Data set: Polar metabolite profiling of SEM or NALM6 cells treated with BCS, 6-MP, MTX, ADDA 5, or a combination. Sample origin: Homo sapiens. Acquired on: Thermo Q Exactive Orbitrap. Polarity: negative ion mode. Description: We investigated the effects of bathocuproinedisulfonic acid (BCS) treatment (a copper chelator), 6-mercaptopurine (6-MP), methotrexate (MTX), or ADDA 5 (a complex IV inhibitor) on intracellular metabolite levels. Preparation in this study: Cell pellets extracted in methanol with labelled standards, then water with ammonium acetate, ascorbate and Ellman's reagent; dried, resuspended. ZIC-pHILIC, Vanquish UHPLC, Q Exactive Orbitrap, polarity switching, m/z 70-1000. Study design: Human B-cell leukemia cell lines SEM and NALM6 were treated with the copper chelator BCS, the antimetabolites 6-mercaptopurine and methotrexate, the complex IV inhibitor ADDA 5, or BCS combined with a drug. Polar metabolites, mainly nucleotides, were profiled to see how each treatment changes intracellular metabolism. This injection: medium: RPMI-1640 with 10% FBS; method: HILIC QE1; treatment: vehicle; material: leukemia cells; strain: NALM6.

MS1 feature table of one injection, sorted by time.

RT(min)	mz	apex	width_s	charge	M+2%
8.29	272.089	6.2e5	4	-	-
8.29	293.052	6.1e5	4	-	-
8.29	265.020	6.0e5	5	-	-
8.29	436.082	5.9e5	5	-	-
8.29	437.020	5.7e5	4	-	-
8.29	376.005	5.6e5	4	-	-
8.29	535.028	5.3e5	4	-	-
8.29	387.039	5.2e5	5	-	-
8.29	291.008	5.0e5	5	-	-
8.29	276.988	5.0e5	5	-	-
8.29	350.976	5.0e5	5	-	-
8.32	99.009	6.9e6	13	-	-
8.32	112.988	6.6e6	13	-	-
8.32	85.030	3.6e6	8	-	-
8.32	131.046	1.5e6	8	-	-
8.32	161.045	1.0e6	10	-	-
8.35	94.981	7.3e6	6	-	-
8.40	91.728	7.6e5	8	-	-
8.40	124.988	6.4e5	8	-	-
8.43	306.986	8.8e6	3	-	-
8.43	175.036	8.4e6	6	-	-
8.43	261.073	6.0e6	3	-	-
8.43	257.982	5.1e6	3	1	13
8.43	175.038	4.8e6	5	-	-
8.43	385.063	4.6e6	4	1	-
8.43	358.047	4.6e6	3	-	-
8.43	305.052	3.5e6	3	-	-
8.43	253.002	3.5e6	3	-	-
8.43	327.048	3.2e6	4	-	-
8.43	321.047	3.1e6	3	-	-
8.43	375.003	3.0e6	4	-	-
8.43	247.046	2.8e6	3	1	-
8.43	331.072	2.6e6	4	-	-
8.43	353.993	2.1e6	4	-	-
8.43	393.014	2.1e6	4	-	-
8.43	323.063	2.0e6	4	-	-
8.43	303.465	1.9e6	3	2	-
8.43	358.091	1.8e6	4	-	-
8.43	233.030	1.6e6	4	-	-
8.43	409.099	1.6e6	4	1	-
8.43	234.992	1.5e6	4	-	-
8.43	337.089	1.5e6	4	-	-
8.43	255.063	1.5e6	4	1	-
8.43	292.068	1.4e6	4	1	-
8.43	391.034	1.3e6	4	-	-
8.43	432.061	1.2e6	4	-	-
8.43	197.003	1.2e6	8	-	-
8.43	245.031	1.1e6	4	-	-
8.43	609.936	1.1e6	4	-	-
8.43	374.085	1.1e6	4	-	-
8.43	349.042	1.1e6	4	-	-
8.43	255.233	1.1e6	4	-	-
8.43	320.063	9.9e5	4	-	-
8.43	254.991	8.9e5	4	-	-
8.43	293.052	8.1e5	4	-	-
8.43	308.982	8.1e5	4	-	-
8.43	244.059	7.7e5	5	-	-
8.43	295.067	7.7e5	4	-	-
8.43	533.061	7.7e5	5	1	-
8.43	364.991	7.5e5	4	-	-
8.43	231.062	7.5e5	4	-	-
8.43	291.073	7.4e5	4	-	-
8.43	392.065	7.2e5	4	-	-
8.43	357.028	6.9e5	5	-	-
8.43	229.977	6.9e5	4	-	-
8.43	334.077	6.8e5	4	-	-
8.43	382.965	6.3e5	4	1	-
8.43	468.100	6.1e5	4	-	-
8.43	389.034	6.0e5	4	-	-
8.43	265.056	5.8e5	4	-	-
8.43	335.063	5.7e5	4	-	-
8.43	337.042	5.4e5	4	-	-
8.43	304.061	5.3e5	5	-	-
8.43	496.096	5.2e5	4	-	-
8.43	568.130	5.1e5	5	-	-
8.43	452.981	5.1e5	5	-	-
8.43	534.959	5.0e5	4	-	-
8.43	507.080	5.0e5	5	-	-
8.43	392.052	4.9e5	4	-	-
8.46	85.004	7.0e5	16	-	-
8.48	212.999	9.9e5	11	-	-
8.48	122.025	8.1e5	13	-	-
8.48	73.030	7.7e5	8	-	-
8.48	229.036	5.1e5	4	-	-
8.48	338.073	5.0e5	5	-	-
8.54	94.981	7.4e6	6	-	-
8.54	96.970	5.5e6	8	-	-
8.54	111.009	5.4e6	10	-	-
8.54	85.030	4.1e6	8	-	-
8.54	71.014	3.7e6	11	-	-
8.56	154.999	7.0e6	14	-	-
8.56	257.982	6.2e6	5	1	13
8.56	209.030	5.5e6	5	-	-
8.56	306.986	5.5e6	6	1	12
8.56	385.063	5.4e6	7	1	5
8.56	165.041	5.0e6	8	-	-
8.56	305.052	4.9e6	5	-	-
8.56	105.019	4.8e6	19	-	-
8.56	247.046	4.3e6	5	1	-
8.56	550.119	4.2e6	5	1	1
8.56	321.047	4.1e6	5	1	-
8.56	175.037	3.8e6	6	-	-
8.56	249.062	3.3e6	5	1	-
8.56	323.062	3.1e6	6	-	-
8.56	244.059	2.5e6	5	-	-
8.56	119.035	2.5e6	8	-	-
8.56	393.049	2.4e6	5	1	-
8.56	406.009	2.4e6	5	1	-
8.56	331.072	2.4e6	5	1	-
8.56	190.036	2.4e6	6	-	-
8.56	104.035	2.4e6	6	-	-
8.56	152.060	2.3e6	6	-	-
8.56	229.977	2.3e6	5	1	-
8.56	344.060	2.2e6	5	1	-
8.56	358.091	2.2e6	5	1	-
8.56	175.042	2.2e6	6	-	-
8.56	110.025	2.1e6	29	-	-
8.56	573.031	2.1e6	7	1	-
8.56	124.007	1.9e6	10	-	-
8.56	390.081	1.9e6	5	1	-
8.56	88.004	1.8e6	16	-	-
8.56	117.019	1.8e6	11	-	-
8.56	89.025	1.8e6	11	-	-
8.56	163.025	1.8e6	11	-	-
8.56	435.078	1.8e6	6	-	-
8.56	157.014	1.6e6	16	-	-
8.56	893.223	1.6e6	6	-	-
8.56	320.063	1.5e6	5	-	-
8.56	374.085	1.5e6	5	-	-
8.56	219.051	1.4e6	6	-	-
8.56	335.017	1.4e6	5	-	-
8.56	365.037	1.3e6	6	1	-
8.56	292.068	1.2e6	5	-	-
8.56	174.041	1.2e6	11	-	-
8.56	141.019	1.1e6	6	-	-
8.56	389.034	1.1e6	5	-	-
8.56	339.057	1.1e6	7	-	-
8.56	80.965	1.1e6	11	-	-
8.56	329.112	1.1e6	5	-	-
8.56	161.009	1.1e6	6	-	-
8.56	170.010	1.1e6	8	-	-
8.56	130.015	1.1e6	6	-	-
8.56	169.014	1.1e6	11	-	-
8.56	364.992	1.0e6	6	-	-
8.56	294.083	9.7e5	5	-	-
8.56	295.067	9.5e5	4	-	-
8.56	100.041	9.4e5	6	-	-
8.56	262.018	9.4e5	6	-	-
8.56	302.052	9.3e5	5	-	-
8.56	389.013	9.1e5	4	-	-
8.56	327.048	8.6e5	5	-	-
8.56	505.145	8.2e5	5	-	-
8.56	245.030	8.0e5	5	-	-
8.56	78.959	7.8e5	6	-	-
8.56	327.034	7.6e5	5	-	-
8.56	317.032	7.4e5	4	-	-
8.56	109.041	7.3e5	27	-	-
8.56	201.021	7.2e5	6	-	-
8.56	361.022	7.1e5	5	-	-
8.56	98.025	7.1e5	18	-	-
8.56	556.104	7.0e5	5	-	-
8.56	265.057	6.8e5	6	-	-
8.56	259.046	6.8e5	5	-	-
8.56	276.073	6.8e5	5	-	-
8.56	337.042	6.5e5	8	-	-
8.56	283.265	6.5e5	5	-	-
8.56	382.965	6.5e5	6	-	-
8.56	218.036	6.4e5	5	-	-
8.56	319.078	6.2e5	5	-	-
8.56	262.057	6.2e5	6	-	-
8.56	168.984	6.1e5	8	-	-
8.56	287.041	6.0e5	6	-	-
8.56	322.078	6.0e5	6	-	-
8.56	255.063	5.9e5	5	-	-
8.56	177.040	5.7e5	6	-	-
8.56	275.014	5.4e5	5	-	-
8.56	390.049	5.4e5	5	-	-
8.56	389.084	5.2e5	5	-	-
8.56	214.036	5.2e5	6	-	-
8.56	392.065	5.1e5	7	-	-
8.56	291.036	4.9e5	5	-	-
8.59	182.010	6.4e6	8	-	-
8.59	182.059	6.0e6	6	-	-
8.59	309.019	5.8e6	5	-	-
8.59	169.992	4.6e6	8	-	-
8.59	214.049	3.9e6	6	-	-
8.59	168.043	3.6e6	6	-	-
8.59	396.998	3.2e6	5	-	-
8.59	154.015	3.0e6	21	-	-
8.59	106.996	2.9e6	8	-	-
8.59	123.999	2.6e6	6	-	-
8.59	391.033	1.7e6	6	-	-
8.59	409.099	1.5e6	6	-	-
8.59	168.028	1.4e6	6	-	-
8.59	366.068	1.3e6	6	-	-
8.59	138.986	1.2e6	6	-	-
8.59	381.981	1.1e6	5	-	-
8.59	126.020	9.1e5	13	-	-
8.59	137.036	8.4e5	11	-	-
8.59	172.025	8.3e5	8	-	-
8.59	568.129	8.2e5	5	1	-
8.59	255.233	8.2e5	7	-	-
8.59	457.057	6.9e5	4	1	-
8.59	272.089	6.8e5	4	-	-
8.59	392.053	6.6e5	6	-	-
8.59	350.976	6.3e5	5	-	-
8.59	131.035	6.3e5	8	-	-
8.59	293.052	6.0e5	6	-	-
8.59	276.987	5.9e5	4	-	-
8.59	159.030	5.7e5	8	-	-
8.59	332.063	5.5e5	4	-	-
8.59	167.989	5.4e5	11	-	-
8.59	535.027	5.4e5	5	-	-
8.59	303.967	5.3e5	5	-	-
8.62	103.004	1.3e6	16	-	-
8.67	94.981	8.4e6	5	-	-
8.67	385.063	3.6e6	4	-	-
8.67	351.058	3.2e6	3	-	-
8.67	244.059	2.9e6	4	-	-
8.67	74.025	2.3e6	11	-	-
8.67	75.009	1.7e6	16	-	-
8.67	339.057	8.3e5	4	-	-
8.67	349.042	6.5e5	3	-	-
8.67	86.025	5.3e5	8	-	-
8.70	309.019	5.7e6	4	1	3
8.70	277.057	5.6e6	5	1	-
8.70	257.982	4.6e6	4	1	16
8.70	306.986	4.0e6	3	1	13
8.70	396.999	3.2e6	6	1	5
8.70	261.073	2.6e6	4	1	-
8.70	305.052	2.4e6	5	-	-
8.70	331.072	1.8e6	5	-	-
8.70	323.062	1.7e6	7	-	-
8.70	247.046	1.6e6	4	1	-
8.70	320.063	1.5e6	3	1	-
8.70	366.068	1.4e6	6	-	-
8.70	255.233	1.2e6	3	1	-
8.70	366.971	1.2e6	4	-	-
8.70	294.084	1.2e6	6	1	-
8.70	122.025	9.7e5	18	-	-
8.70	262.018	8.9e5	5	1	-
8.70	249.062	8.2e5	6	-	-
8.70	409.099	8.2e5	6	-	-
8.70	335.017	7.5e5	9	-	-
8.70	374.086	7.1e5	5	-	-
8.70	300.049	7.0e5	6	-	-
8.70	589.026	6.6e5	10	1	-
8.70	686.122	5.9e5	16	1	-
8.70	350.976	5.6e5	5	-	-
8.70	140.035	5.6e5	14	-	-
8.70	308.024	5.5e5	4	-	-
8.70	335.063	5.2e5	16	-	-
8.70	290.991	5.0e5	5	-	-
8.77	327.048	5.9e5	14	1	-
8.78	96.970	2.7e6	6	-	-
8.78	190.036	9.1e5	6	-	-
8.83	75.009	5.9e6	6	-	-
8.83	171.007	2.9e6	6	-	-
8.83	307.065	2.6e6	13	1	3
8.83	155.993	1.7e6	13	-	-
8.83	88.004	1.1e6	6	-	-
8.83	144.007	5.9e5	6	-	-
8.85	506.059	4.7e6	12	1	9
8.85	435.079	4.7e6	5	1	4
8.85	431.077	2.9e6	5	1	4
8.85	475.067	2.4e6	5	1	-
8.85	381.982	1.3e6	10	1	-
8.85	320.063	8.1e5	16	-	-
8.86	164.057	4.9e6	5	-	-
8.86	251.024	1.7e6	4	-	-
8.86	383.048	1.4e6	4	1	-
8.86	337.042	9.5e5	4	-	-
8.86	274.057	8.7e5	6	-	-
8.86	273.073	5.4e5	6	-	-
8.96	111.009	7.2e6	6	-	-
8.96	89.025	5.8e6	6	-	-
8.96	367.052	5.5e6	4	1	3
8.96	146.046	5.0e6	6	-	-
8.96	105.019	5.0e6	6	-	-
8.96	99.009	4.0e6	6	-	-
8.96	85.030	3.0e6	6	-	-
8.96	173.009	2.9e6	6	-	-
8.96	165.041	2.5e6	6	-	-
8.96	88.988	2.3e6	6	-	-
8.96	257.982	2.1e6	6	-	-
8.96	127.004	2.1e6	10	-	-
8.96	383.048	2.1e6	4	-	-
8.96	117.020	1.7e6	6	-	-
8.96	83.014	1.5e6	6	-	-
8.96	385.063	1.4e6	4	-	-
8.96	244.059	1.4e6	4	-	-
8.96	112.988	1.3e6	6	-	-
8.96	72.993	1.1e6	6	-	-
8.96	106.996	1.1e6	6	-	-
8.96	155.993	1.0e6	6	-	-
8.96	144.030	9.6e5	5	-	-
8.96	248.969	7.6e5	6	-	-
8.96	74.025	7.6e5	6	-	-
8.96	114.020	7.4e5	6	-	-
8.96	337.042	6.7e5	4	-	-
8.96	88.041	6.3e5	6	-	-
8.96	291.084	5.3e5	11	-	-
8.96	363.036	5.3e5	10	1	-
8.96	319.031	5.1e5	4	1	-
9.07	174.017	8.0e6	10	-	-
9.07	73.017	2.4e6	6	-	-
9.07	146.022	2.3e6	6	-	-
9.07	144.007	2.2e6	6	-	-
9.07	180.028	7.9e5	6	-	-
9.07	128.012	7.8e5	6	-	-
9.10	135.030	7.2e6	22	-	-
9.10	115.004	6.1e6	5	-	-
9.10	306.986	4.6e6	3	1	-
9.10	105.019	4.2e6	11	-	-
9.10	426.023	4.1e6	3	1	-
9.10	390.037	4.0e6	6	-	-
9.10	138.020	3.6e6	6	-	-
9.10	213.982	3.5e6	8	1	-
9.10	257.982	3.1e6	4	1	10
9.10	169.992	2.7e6	6	-	-
9.10	435.079	2.6e6	3	-	-
9.10	123.999	2.3e6	5	-	-
9.10	431.077	2.0e6	3	-	-
9.10	475.067	1.6e6	3	-	-
9.10	103.004	1.5e6	6	-	-
9.10	381.982	1.5e6	4	-	-
9.10	126.020	1.5e6	5	-	-
9.10	277.057	1.4e6	3	1	-
9.10	88.004	1.3e6	6	-	-
9.10	425.004	1.3e6	4	1	-
9.10	136.041	1.2e6	5	-	-
9.10	339.057	1.1e6	6	-	-
9.10	274.057	1.1e6	4	-	-
9.10	411.049	1.1e6	4	1	-
9.10	248.969	1.0e6	5	1	10
9.10	313.045	1.0e6	4	-	-
9.10	275.041	8.4e5	6	1	-
9.10	335.017	8.4e5	4	-	-
9.10	366.971	8.4e5	5	-	-
9.10	255.233	8.3e5	3	-	-
9.10	320.063	8.3e5	9	-	-
9.10	122.025	8.1e5	5	-	-
9.10	303.036	7.6e5	3	-	-
9.10	137.036	7.2e5	5	-	-
9.10	458.041	7.2e5	8	-	-
9.10	531.987	6.9e5	11	1	-
9.10	566.114	6.3e5	5	-	-
9.10	341.073	6.3e5	5	1	-
9.10	109.041	6.3e5	6	-	-
9.10	265.057	6.2e5	3	-	-
9.10	321.047	5.9e5	4	-	-
9.10	129.031	5.8e5	6	-	-
9.10	249.062	5.8e5	5	-	-
9.10	153.031	5.7e5	5	-	-
9.10	281.028	5.6e5	5	-	-
9.10	85.005	5.6e5	11	-	-
9.10	364.991	5.5e5	5	1	-
9.10	425.039	5.5e5	4	-	-
9.10	152.035	5.4e5	5	-	-
9.10	584.124	5.3e5	5	1	-
9.10	393.038	5.1e5	5	-	-
9.10	283.265	4.9e5	3	1	-
9.12	367.052	3.7e6	6	-	-
9.12	384.051	1.6e6	7	1	-
9.12	337.042	8.5e5	4	-	-
9.18	302.534	2.0e6	5	1	-
9.21	174.017	2.3e6	6	-	-
9.21	103.004	1.1e6	6	-	-
9.29	390.037	5.1e6	6	-	-
9.29	302.534	2.8e6	5	2	-
9.29	138.020	2.7e6	11	-	-
9.29	257.982	2.6e6	5	1	-
9.29	341.073	1.1e6	5	1	-
9.29	366.971	9.4e5	3	-	-
9.29	429.059	7.0e5	9	-	-
9.29	255.233	6.5e5	5	1	-
9.29	122.025	6.3e5	13	-	-
9.29	385.063	5.9e5	5	1	-
9.29	253.050	5.8e5	5	-	-
9.29	137.036	5.5e5	10	-	-
9.29	361.019	5.5e5	6	-	-
9.29	566.114	5.2e5	5	-	-
9.29	584.125	5.0e5	5	1	-
9.37	390.037	8.1e6	3	-	-
9.37	173.009	7.4e6	11	-	-
9.37	426.058	6.5e6	3	-	-
9.37	368.009	4.7e6	3	1	3
9.37	306.986	3.5e6	3	-	-
9.37	294.084	3.1e6	3	1	-
9.37	382.063	3.0e6	4	-	-
9.37	154.999	2.4e6	14	-	-
9.37	338.074	2.4e6	3	1	-
9.37	425.004	2.4e6	9	1	-
9.37	423.040	2.3e6	3	-	-
9.37	367.052	2.1e6	3	-	-
9.37	110.025	2.0e6	14	-	-
9.37	320.063	1.7e6	3	1	-
9.37	443.014	1.7e6	9	1	-
9.37	366.068	1.5e6	3	1	-
9.37	617.031	1.5e6	8	1	13
